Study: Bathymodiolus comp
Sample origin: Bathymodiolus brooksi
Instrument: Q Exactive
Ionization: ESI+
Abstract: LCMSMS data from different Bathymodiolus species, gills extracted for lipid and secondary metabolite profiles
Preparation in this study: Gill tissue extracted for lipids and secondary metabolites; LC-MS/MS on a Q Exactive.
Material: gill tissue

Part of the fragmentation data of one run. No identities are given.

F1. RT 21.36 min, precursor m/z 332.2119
peak 98.9845 / 37
peak 100.9886 / 2
peak 176.9382 / 2
peak 176.9889 / 4
peak 180.8639 / 2
peak 210.0560 / 2
peak 228.0665 / 2
peak 240.2688 / 2
peak 242.8634 / 5
peak 258.8775 / 3
peak 259.8780 / 10
peak 260.8747 / 27
peak 268.2635 / 9
peak 269.2665 / 21
peak 270.2697 / 75
peak 271.2725 / 8
peak 285.8565 / 3
peak 286.8538 / 10
peak 302.8665 / 3
peak 303.8674 / 11
peak 304.8644 / 34
peak 332.2123 / 100

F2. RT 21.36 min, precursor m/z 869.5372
peak 66.9149 / 1
peak 427.2103 / 1
peak 559.2507 / 16
peak 560.2549 / 2
peak 737.4952 / 8
peak 738.4941 / 1
peak 869.5373 / 100

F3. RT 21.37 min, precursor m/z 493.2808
peak 104.1074 / 11
peak 184.0731 / 17
peak 387.2080 / 2
peak 413.2261 / 9
peak 413.3234 / 100
peak 414.3259 / 12

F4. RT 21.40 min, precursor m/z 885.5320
peak 66.9089 / 13
peak 66.9129 / 10
peak 79.9123 / 2
peak 88.9361 / 2
peak 152.8172 / 2
peak 180.0885 / 3
peak 199.2549 / 2
peak 415.2105 / 4
peak 565.5223 / 3
peak 571.3416 / 3
peak 585.4270 / 47
peak 586.4328 / 5
peak 613.4573 / 13
peak 717.4703 / 41
peak 718.4716 / 3
peak 725.4946 / 100
peak 726.4988 / 18
peak 753.4829 / 5
peak 800.5018 / 4
peak 885.5336 / 19

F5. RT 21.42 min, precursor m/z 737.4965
peak 427.2086 / 15
peak 428.2101 / 1
peak 737.4960 / 100

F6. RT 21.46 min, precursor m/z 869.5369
peak 427.2076 / 1
peak 559.2507 / 14
peak 560.2532 / 2
peak 737.4951 / 7
peak 738.4980 / 2
peak 869.5372 / 100

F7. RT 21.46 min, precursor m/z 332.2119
peak 57.0705 / 2
peak 91.0546 / 2
peak 98.9846 / 35
peak 176.9384 / 2
peak 176.9890 / 3
peak 180.8642 / 2
peak 210.0559 / 3
peak 228.0667 / 2
peak 242.8639 / 4
peak 258.8774 / 2
peak 259.8773 / 8
peak 260.8749 / 26
peak 268.2628 / 8
peak 269.2666 / 17
peak 270.2698 / 68
peak 271.2727 / 7
peak 285.8578 / 3
peak 286.8539 / 10
peak 302.8676 / 3
peak 303.8675 / 11
peak 304.8646 / 35
peak 332.2123 / 100

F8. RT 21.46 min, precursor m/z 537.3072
peak 167.0552 / 2
peak 259.2053 / 8
peak 299.0616 / 5
peak 300.0635 / 5
peak 323.1348 / 26
peak 413.2240 / 5
peak 457.2551 / 19
peak 457.3486 / 100
peak 458.3540 / 12
peak 477.1391 / 9

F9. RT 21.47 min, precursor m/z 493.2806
peak 104.1074 / 11
peak 184.0733 / 17
peak 366.7767 / 2
peak 413.2365 / 10
peak 413.3232 / 100
peak 414.3264 / 14

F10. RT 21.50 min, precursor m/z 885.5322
peak 66.9226 / 7
peak 66.9267 / 8
peak 275.1410 / 3
peak 303.1689 / 2
peak 407.1808 / 3
peak 415.2089 / 9
peak 433.2208 / 3
peak 546.4174 / 3
peak 585.4252 / 38
peak 586.4301 / 7
peak 611.4365 / 3
peak 613.4562 / 14
peak 668.4641 / 3
peak 682.4931 / 2
peak 717.4675 / 36
peak 718.4709 / 6
peak 725.4954 / 100
peak 726.4991 / 19
peak 753.4947 / 3
peak 800.4957 / 6
peak 857.5421 / 2
peak 885.5300 / 8

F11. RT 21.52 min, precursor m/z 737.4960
peak 427.2086 / 17
peak 428.2134 / 2
peak 737.4960 / 100

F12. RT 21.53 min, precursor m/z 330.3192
peak 98.9845 / 14
peak 258.8769 / 4
peak 268.2632 / 100
peak 269.2665 / 59
peak 270.2695 / 2
peak 302.8665 / 5

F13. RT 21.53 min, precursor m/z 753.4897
peak 70.9386 / 5
peak 154.1560 / 5
peak 275.1382 / 7
peak 415.2083 / 8
peak 585.4254 / 100
peak 586.4297 / 11
peak 591.1757 / 6
peak 613.4604 / 33
peak 668.4663 / 12
peak 725.4932 / 79
peak 726.4966 / 11
peak 753.4861 / 11

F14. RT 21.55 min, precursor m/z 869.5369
peak 66.8905 / 1
peak 427.2088 / 1
peak 559.2507 / 13
peak 560.2552 / 2
peak 737.4949 / 7
peak 738.5000 / 2
peak 869.5372 / 100

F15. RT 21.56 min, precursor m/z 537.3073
peak 221.9499 / 3
peak 259.2050 / 5
peak 299.0615 / 3
peak 323.1357 / 15
peak 413.2240 / 4
peak 457.2563 / 10
peak 457.3488 / 100
peak 458.3513 / 12
peak 477.1374 / 4

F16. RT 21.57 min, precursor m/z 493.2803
peak 104.1073 / 8
peak 184.0730 / 16
peak 413.2271 / 9
peak 413.3229 / 100
peak 414.3268 / 13

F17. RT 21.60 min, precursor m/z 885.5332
peak 98.0353 / 2
peak 110.0912 / 2
peak 229.7794 / 2
peak 233.1098 / 2
peak 303.1690 / 3
peak 407.1805 / 4
peak 415.2045 / 4
peak 491.2965 / 3
peak 518.2431 / 3
peak 533.5314 / 2
peak 585.4246 / 34
peak 586.4274 / 5
peak 613.4539 / 10
peak 640.4736 / 2
peak 717.4682 / 35
peak 718.4650 / 3
peak 725.4958 / 100
peak 726.5000 / 21
peak 800.5065 / 8
peak 885.5374 / 8

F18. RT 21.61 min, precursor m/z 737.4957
peak 104.1072 / 1
peak 119.0061 / 1
peak 201.2032 / 1
peak 427.2088 / 15
peak 428.2150 / 1
peak 657.1161 / 1
peak 737.4968 / 100

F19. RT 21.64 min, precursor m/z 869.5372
peak 66.9526 / 1
peak 427.2086 / 1
peak 559.2507 / 15
peak 560.2546 / 2
peak 737.4955 / 7
peak 738.4988 / 1
peak 869.5370 / 100

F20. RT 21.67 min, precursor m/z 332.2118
peak 57.0705 / 3
peak 91.0546 / 2
peak 98.9846 / 36
peak 176.9886 / 4
peak 180.8637 / 2
peak 210.0558 / 2
peak 240.2680 / 2
peak 242.8638 / 6
peak 258.8766 / 4
peak 259.8776 / 11
peak 260.8746 / 32
peak 268.2629 / 8
peak 269.2667 / 19
peak 270.2697 / 73
peak 271.2724 / 8
peak 285.8558 / 4
peak 286.8538 / 10
peak 302.8659 / 3
peak 303.8669 / 11
peak 304.8644 / 37
peak 322.8376 / 2
peak 332.2123 / 100

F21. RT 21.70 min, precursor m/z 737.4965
peak 52.0450 / 1
peak 66.9824 / 2
peak 66.9864 / 4
peak 73.0933 / 1
peak 159.9981 / 1
peak 397.2120 / 1
peak 427.2095 / 10
peak 640.2881 / 1
peak 706.6175 / 1
peak 737.4974 / 100

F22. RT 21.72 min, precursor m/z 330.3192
peak 98.9845 / 13
peak 258.8770 / 5
peak 268.2632 / 100
peak 269.2665 / 58
peak 270.2700 / 3
peak 302.8668 / 6

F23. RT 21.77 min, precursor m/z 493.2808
peak 104.1074 / 13
peak 184.0734 / 20
peak 338.8011 / 4
peak 413.2271 / 10
peak 413.3232 / 100
peak 414.3276 / 12

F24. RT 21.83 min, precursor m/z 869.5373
peak 66.9533 / 2
peak 427.2104 / 1
peak 559.2502 / 12
peak 560.2539 / 2
peak 736.4844 / 1
peak 737.4950 / 7
peak 738.5009 / 2
peak 869.5366 / 100

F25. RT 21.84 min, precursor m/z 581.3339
peak 75.9865 / 3
peak 86.0968 / 4
peak 104.1075 / 18
peak 133.0861 / 2
peak 137.9204 / 2
peak 147.0084 / 3
peak 184.0735 / 4
peak 218.1508 / 3
peak 278.9587 / 3
peak 343.1617 / 10
peak 457.2527 / 3
peak 501.2787 / 37
peak 501.3750 / 100
peak 502.3770 / 11
peak 526.2288 / 9

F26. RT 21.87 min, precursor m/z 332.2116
peak 91.0546 / 2
peak 98.9846 / 40
peak 176.9892 / 3
peak 210.0565 / 2
peak 228.0668 / 2
peak 240.2682 / 2
peak 242.8634 / 5
peak 258.8773 / 3
peak 259.8774 / 11
peak 260.8748 / 31
peak 268.2634 / 8
peak 269.2666 / 20
peak 270.2068 / 2
peak 270.2697 / 77
peak 271.2722 / 8
peak 285.8573 / 3
peak 286.8541 / 11
peak 302.8677 / 2
peak 303.8677 / 12
peak 304.8646 / 33
peak 332.2123 / 100

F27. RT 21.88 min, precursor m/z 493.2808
peak 89.0600 / 4
peak 104.1072 / 15
peak 133.0860 / 2
peak 184.0735 / 23
peak 413.2350 / 13
peak 413.3231 / 100
peak 414.3244 / 12

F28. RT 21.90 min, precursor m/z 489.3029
peak 59.0497 / 1
peak 73.9676 / 1
peak 89.0599 / 2
peak 133.0864 / 1
peak 134.9385 / 1
peak 213.0086 / 3
peak 231.1700 / 1
peak 235.9359 / 1
peak 270.8754 / 1
peak 334.8017 / 1
peak 336.7998 / 2
peak 353.1705 / 2
peak 362.7812 / 3
peak 365.1998 / 3
peak 383.2117 / 1
peak 389.2057 / 1
peak 409.2289 / 21
peak 410.2294 / 3
peak 418.9949 / 1
peak 427.2058 / 5
peak 447.1813 / 6
peak 489.2986 / 100

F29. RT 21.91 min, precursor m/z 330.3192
peak 98.9845 / 15
peak 258.8772 / 5
peak 268.2633 / 100
peak 269.2665 / 57
peak 270.2695 / 2
peak 302.8666 / 5

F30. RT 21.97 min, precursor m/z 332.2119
peak 91.0545 / 2
peak 98.9845 / 39
peak 100.9886 / 2
peak 176.9376 / 2
peak 176.9889 / 3
peak 210.0562 / 3
peak 242.8629 / 5
peak 258.8776 / 4
peak 259.8773 / 10
peak 260.8747 / 32
peak 268.2636 / 8
peak 269.2666 / 21
peak 270.2697 / 73
peak 271.2726 / 6
peak 285.8567 / 3
peak 286.8537 / 11
peak 302.8670 / 3
peak 303.8673 / 12
peak 304.8643 / 35
peak 332.2122 / 100

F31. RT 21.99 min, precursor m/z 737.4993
peak 86.0970 / 3
peak 427.2126 / 3
peak 498.1364 / 2
peak 541.9401 / 2
peak 737.4999 / 100

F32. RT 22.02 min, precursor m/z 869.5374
peak 104.1062 / 1
peak 177.8560 / 1
peak 531.8071 / 1
peak 559.2510 / 11
peak 560.2527 / 3
peak 737.4896 / 7
peak 738.4977 / 2
peak 869.5373 / 100

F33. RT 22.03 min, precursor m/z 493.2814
peak 89.0601 / 2
peak 104.1073 / 16
peak 184.0732 / 28
peak 413.2255 / 11
peak 413.3235 / 100
peak 414.3262 / 14

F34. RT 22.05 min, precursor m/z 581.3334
peak 59.0499 / 3
peak 86.0970 / 3
peak 104.1075 / 23
peak 343.1616 / 3
peak 457.2534 / 3
peak 457.3366 / 3
peak 501.2808 / 18
peak 501.3743 / 100
peak 502.3748 / 14

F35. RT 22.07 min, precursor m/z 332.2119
peak 57.0706 / 2
peak 91.0547 / 2
peak 98.9846 / 42
peak 176.9887 / 3
peak 180.8638 / 2
peak 210.0564 / 3
peak 228.0670 / 2
peak 240.2692 / 2
peak 242.8641 / 5
peak 258.8783 / 4
peak 259.8778 / 11
peak 260.8749 / 32
peak 268.2633 / 10
peak 269.2667 / 21
peak 270.2698 / 77
peak 271.2732 / 7
peak 285.8568 / 4
peak 286.8538 / 11
peak 302.8672 / 3
peak 303.8674 / 12
peak 304.8646 / 36
peak 332.2124 / 100

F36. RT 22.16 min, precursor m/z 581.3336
peak 59.0498 / 2
peak 86.0968 / 3
peak 89.0601 / 4
peak 104.1070 / 27
peak 105.1111 / 3
peak 128.0201 / 3
peak 159.9832 / 3
peak 263.9980 / 3
peak 457.2479 / 4
peak 460.4377 / 3
peak 474.7699 / 3
peak 501.2781 / 23
peak 501.3753 / 100
peak 502.3797 / 5
peak 526.2327 / 3
peak 581.3304 / 3

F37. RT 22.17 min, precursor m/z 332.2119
peak 91.0545 / 2
peak 98.9845 / 38
peak 176.9888 / 3
peak 180.8640 / 2
peak 210.0558 / 2
peak 240.2686 / 2
peak 242.8641 / 5
peak 258.8763 / 4
peak 259.8776 / 10
peak 260.8748 / 31
peak 268.2633 / 8
peak 269.2667 / 23
peak 270.2697 / 74
peak 271.2726 / 9
peak 285.8568 / 4
peak 286.8540 / 9
peak 302.8677 / 3
peak 303.8673 / 12
peak 304.8644 / 38
peak 332.2122 / 100

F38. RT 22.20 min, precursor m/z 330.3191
peak 98.9846 / 14
peak 258.8773 / 4
peak 268.2635 / 100
peak 269.2667 / 57
peak 270.2698 / 2
peak 302.8668 / 6

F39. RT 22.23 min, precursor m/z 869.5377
peak 66.9948 / 3
peak 427.2087 / 1
peak 559.2507 / 15
peak 560.2565 / 2
peak 737.4967 / 6
peak 738.4995 / 1
peak 869.5375 / 100

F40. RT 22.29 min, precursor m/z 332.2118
peak 91.0546 / 2
peak 98.9846 / 37
peak 174.9396 / 2
peak 176.9893 / 3
peak 180.8639 / 2
peak 210.0565 / 2
peak 240.2689 / 2
peak 241.8673 / 2
peak 242.8636 / 6
peak 258.8763 / 3
peak 259.8775 / 9
peak 260.8748 / 35
peak 268.2634 / 9
peak 269.2668 / 20
peak 270.2698 / 77
peak 271.2726 / 7
peak 285.8551 / 3
peak 286.8537 / 11
peak 302.8662 / 3
peak 303.8670 / 12
peak 304.8645 / 35
peak 332.2123 / 100

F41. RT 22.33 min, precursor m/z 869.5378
peak 427.2123 / 1
peak 559.2510 / 15
peak 560.2535 / 2
peak 737.4949 / 7
peak 738.4988 / 1
peak 869.5375 / 100

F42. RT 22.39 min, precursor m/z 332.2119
peak 57.0706 / 2
peak 67.0210 / 3
peak 98.9846 / 40
peak 174.9390 / 2
peak 176.9890 / 4
peak 180.8633 / 2
peak 210.0562 / 3
peak 228.0666 / 2
peak 242.8645 / 4
peak 258.8764 / 3
peak 259.8774 / 9
peak 260.8747 / 32
peak 268.2636 / 8
peak 269.2667 / 23
peak 270.2698 / 74
peak 271.2728 / 7
peak 285.8572 / 3
peak 286.8540 / 10
peak 302.8678 / 2
peak 303.8672 / 11
peak 304.8645 / 37
peak 332.2124 / 100

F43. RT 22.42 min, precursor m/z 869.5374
peak 66.9642 / 3
peak 427.2094 / 1
peak 559.2512 / 15
peak 560.2545 / 2
peak 737.4974 / 7
peak 738.4924 / 1
peak 869.5370 / 100

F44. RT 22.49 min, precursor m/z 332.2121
peak 57.0705 / 2
peak 59.0497 / 2
peak 91.0544 / 3
peak 98.9846 / 39
peak 176.9892 / 3
peak 210.0563 / 2
peak 242.8637 / 3
peak 258.8770 / 4
peak 259.8774 / 9
peak 260.8747 / 32
peak 268.2635 / 9
peak 269.2668 / 20
peak 270.2698 / 75
peak 271.2726 / 7
peak 285.8569 / 2
peak 286.8541 / 10
peak 299.1856 / 2
peak 302.8670 / 2
peak 303.8681 / 14
peak 304.8646 / 37
peak 332.2123 / 100

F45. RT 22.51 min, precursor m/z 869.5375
peak 64.9809 / 1
peak 149.8508 / 1
peak 168.0254 / 1
peak 427.2117 / 1
peak 559.2506 / 15
peak 560.2551 / 1
peak 699.3176 / 1
peak 737.4919 / 7
peak 738.5028 / 1
peak 869.5373 / 100

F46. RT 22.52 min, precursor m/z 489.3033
peak 57.0706 / 1
peak 67.0547 / 1
peak 81.0701 / 1
peak 89.0601 / 2
peak 95.0856 / 1
peak 213.0081 / 1
peak 230.0586 / 1
peak 270.8752 / 1
peak 326.8127 / 1
peak 334.8076 / 1
peak 336.8009 / 1
peak 338.7981 / 1
peak 343.1236 / 2
peak 362.7801 / 2
peak 365.2005 / 1
peak 383.2115 / 2
peak 397.1958 / 1
peak 409.2289 / 17
peak 410.2298 / 3
peak 427.2098 / 1
peak 447.1769 / 3
peak 489.2994 / 100

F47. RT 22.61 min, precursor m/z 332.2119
peak 91.0547 / 2
peak 98.9846 / 37
peak 176.9887 / 3
peak 210.0564 / 3
peak 240.2683 / 2
peak 242.8636 / 4
peak 258.8777 / 4
peak 259.8779 / 9
peak 260.8747 / 29
peak 268.2634 / 8
peak 269.2667 / 19
peak 270.2698 / 70
peak 271.2726 / 6
peak 285.8578 / 4
peak 286.8539 / 10
peak 299.1850 / 2
peak 302.8668 / 2
peak 303.8674 / 11
peak 304.8646 / 34
peak 322.8387 / 2
peak 330.1217 / 2
peak 332.2123 / 100

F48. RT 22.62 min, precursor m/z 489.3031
peak 81.0693 / 1
peak 89.0599 / 1
peak 95.0855 / 1
peak 108.1227 / 1
peak 157.9706 / 1
peak 213.0081 / 1
peak 251.1984 / 1
peak 315.1295 / 1
peak 317.1265 / 1
peak 334.8100 / 1
peak 336.8002 / 1
peak 343.1229 / 3
peak 365.1999 / 1
peak 366.7769 / 1
peak 383.2108 / 1
peak 409.1842 / 1
peak 409.2283 / 15
peak 410.2289 / 2
peak 431.2515 / 1
peak 447.1768 / 2
peak 489.2991 / 100

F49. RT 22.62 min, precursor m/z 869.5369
peak 454.1458 / 1
peak 559.2504 / 12
peak 650.8475 / 1
peak 737.4926 / 8
peak 771.5323 / 1
peak 869.5364 / 100

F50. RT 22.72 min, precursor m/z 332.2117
peak 91.0545 / 2
peak 98.9845 / 41
peak 176.9377 / 2
peak 176.9883 / 4
peak 180.8636 / 2
peak 210.0553 / 3
peak 242.8633 / 6
peak 258.8767 / 4
peak 259.8766 / 10
peak 260.8745 / 37
peak 268.2632 / 9
peak 269.2665 / 23
peak 270.2696 / 80
peak 271.2726 / 8
peak 285.8558 / 3
peak 286.8537 / 10
peak 302.8661 / 3
peak 303.8668 / 14
peak 304.8643 / 41
peak 332.2120 / 100

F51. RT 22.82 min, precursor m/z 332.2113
peak 91.0546 / 2
peak 98.9844 / 33
peak 176.9887 / 3
peak 180.8637 / 2
peak 210.0555 / 3
peak 240.2681 / 2
peak 242.8641 / 5
peak 258.8775 / 5
peak 259.8776 / 11
peak 260.8745 / 35
peak 268.2632 / 9
peak 269.2665 / 23
peak 270.2695 / 71
peak 271.2725 / 7
peak 285.8560 / 4
peak 286.8532 / 14
peak 302.8670 / 4
peak 303.8672 / 14
peak 304.8643 / 39
peak 322.8367 / 2
peak 332.2119 / 100

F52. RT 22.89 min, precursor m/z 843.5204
peak 91.0525 / 2
peak 116.8786 / 2
peak 135.1284 / 2
peak 196.7763 / 1
peak 306.0143 / 2
peak 343.6871 / 2
peak 711.4760 / 7
peak 843.5208 / 100

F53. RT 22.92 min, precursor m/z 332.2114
peak 98.9845 / 37
peak 100.9886 / 2
peak 174.9394 / 2
peak 176.9888 / 2
peak 180.8637 / 2
peak 210.0557 / 2
peak 242.8631 / 5
peak 258.8768 / 3
peak 259.8776 / 7
peak 260.8745 / 30
peak 268.2629 / 9
peak 269.2664 / 20
peak 270.2695 / 72
peak 271.2721 / 7
peak 285.8562 / 4
peak 286.8537 / 11
peak 302.8679 / 3
peak 303.8666 / 13
peak 304.8642 / 33
peak 332.2119 / 100

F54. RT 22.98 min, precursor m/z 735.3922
peak 102.8639 / 1
peak 136.8889 / 1
peak 376.1910 / 1
peak 516.4439 / 1
peak 735.3886 / 100

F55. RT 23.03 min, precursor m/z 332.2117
peak 66.9497 / 3
peak 91.0545 / 2
peak 98.9845 / 34
peak 176.9893 / 4
peak 210.0558 / 2
peak 242.8636 / 5
peak 256.1296 / 2
peak 258.8763 / 4
peak 259.8771 / 10
peak 260.8747 / 28
peak 268.2630 / 9
peak 269.2663 / 19
peak 270.2696 / 68
peak 271.2725 / 6
peak 285.8566 / 4
peak 286.8538 / 11
peak 303.8671 / 14
peak 304.8643 / 36
peak 332.2119 / 100

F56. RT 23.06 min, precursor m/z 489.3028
peak 67.0566 / 5
peak 70.8984 / 1
peak 89.0599 / 1
peak 133.0856 / 1
peak 143.0786 / 1
peak 177.0282 / 1
peak 213.0089 / 1
peak 317.1243 / 1
peak 330.7963 / 1
peak 334.8013 / 1
peak 336.8016 / 2
peak 343.1223 / 1
peak 362.7794 / 1
peak 383.2113 / 2
peak 409.2286 / 15
peak 410.2289 / 1
peak 447.1774 / 3
peak 489.2992 / 100

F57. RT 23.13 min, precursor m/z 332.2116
peak 91.0544 / 2
peak 98.9844 / 33
peak 100.9886 / 2
peak 165.0482 / 2
peak 176.9893 / 3
peak 180.8633 / 2
peak 210.0559 / 2
peak 241.8665 / 2
peak 242.8638 / 4
peak 258.8778 / 4
peak 259.8771 / 10
peak 260.8744 / 27
peak 268.2632 / 9
peak 269.2663 / 19
peak 270.2695 / 68
peak 271.2726 / 7
peak 285.8556 / 3
peak 286.8535 / 10
peak 302.8659 / 3
peak 303.8671 / 11
peak 304.8641 / 34
peak 332.2118 / 100

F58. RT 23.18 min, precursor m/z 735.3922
peak 76.0571 / 1
peak 95.0615 / 1
peak 409.0477 / 1
peak 498.2264 / 1
peak 592.7086 / 2
peak 615.4418 / 2
peak 735.3892 / 100

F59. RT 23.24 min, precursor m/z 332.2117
peak 67.0197 / 2
peak 91.0546 / 2
peak 98.9845 / 34
peak 174.9388 / 2
peak 176.9378 / 2
peak 176.9894 / 3
peak 180.8639 / 2
peak 210.0560 / 2
peak 242.8640 / 5
peak 258.8768 / 3
peak 259.8776 / 9
peak 260.8746 / 27
peak 268.2628 / 8
peak 269.2664 / 21
peak 270.2697 / 63
peak 271.2727 / 8
peak 285.8568 / 3
peak 286.8539 / 11
peak 302.8678 / 3
peak 303.8672 / 11
peak 304.8643 / 33
peak 332.2120 / 100

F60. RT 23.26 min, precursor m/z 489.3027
peak 50.9002 / 1
peak 57.0705 / 1
peak 89.0597 / 3
peak 90.9762 / 1
peak 97.0967 / 1
peak 270.8755 / 1
peak 334.8018 / 1
peak 336.8017 / 1
peak 361.8067 / 1
peak 362.7795 / 3
peak 383.2090 / 1
peak 409.1829 / 1
peak 409.2285 / 13
peak 410.2293 / 1
peak 411.4102 / 1
peak 447.1780 / 3
peak 489.2986 / 100

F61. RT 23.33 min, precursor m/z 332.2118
peak 67.0754 / 3
peak 98.9845 / 35
peak 174.9393 / 2
peak 176.9885 / 3
peak 210.0565 / 2
peak 240.2682 / 2
peak 242.8644 / 4
peak 258.8765 / 3
peak 259.8772 / 9
peak 260.8745 / 29
peak 268.2630 / 8
peak 269.2664 / 19
peak 270.2075 / 2
peak 270.2696 / 69
peak 271.2725 / 6
peak 285.8570 / 3
peak 286.8537 / 13
peak 302.8661 / 3
peak 303.8671 / 12
peak 304.8642 / 36
peak 332.2121 / 100

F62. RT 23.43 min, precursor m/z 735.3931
peak 59.0499 / 2
peak 64.9367 / 1
peak 84.1095 / 1
peak 89.0600 / 10
peak 108.1249 / 1
peak 133.0856 / 3
peak 334.3661 / 2
peak 352.3842 / 2
peak 615.4403 / 2
peak 649.0176 / 2
peak 706.3815 / 2
peak 735.3878 / 100

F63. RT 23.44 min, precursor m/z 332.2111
peak 67.0714 / 2
peak 98.9845 / 45
peak 174.9391 / 2
peak 176.9887 / 3
peak 180.8636 / 2
peak 210.0561 / 3
peak 240.2682 / 2
peak 242.8632 / 4
peak 258.8767 / 4
peak 259.8775 / 9
peak 260.8745 / 31
peak 268.2630 / 9
peak 269.2664 / 22
peak 270.2695 / 73
peak 271.2726 / 7
peak 285.8561 / 4
peak 286.8536 / 11
peak 302.8644 / 3
peak 303.8668 / 12
peak 304.8642 / 35
peak 332.2120 / 100
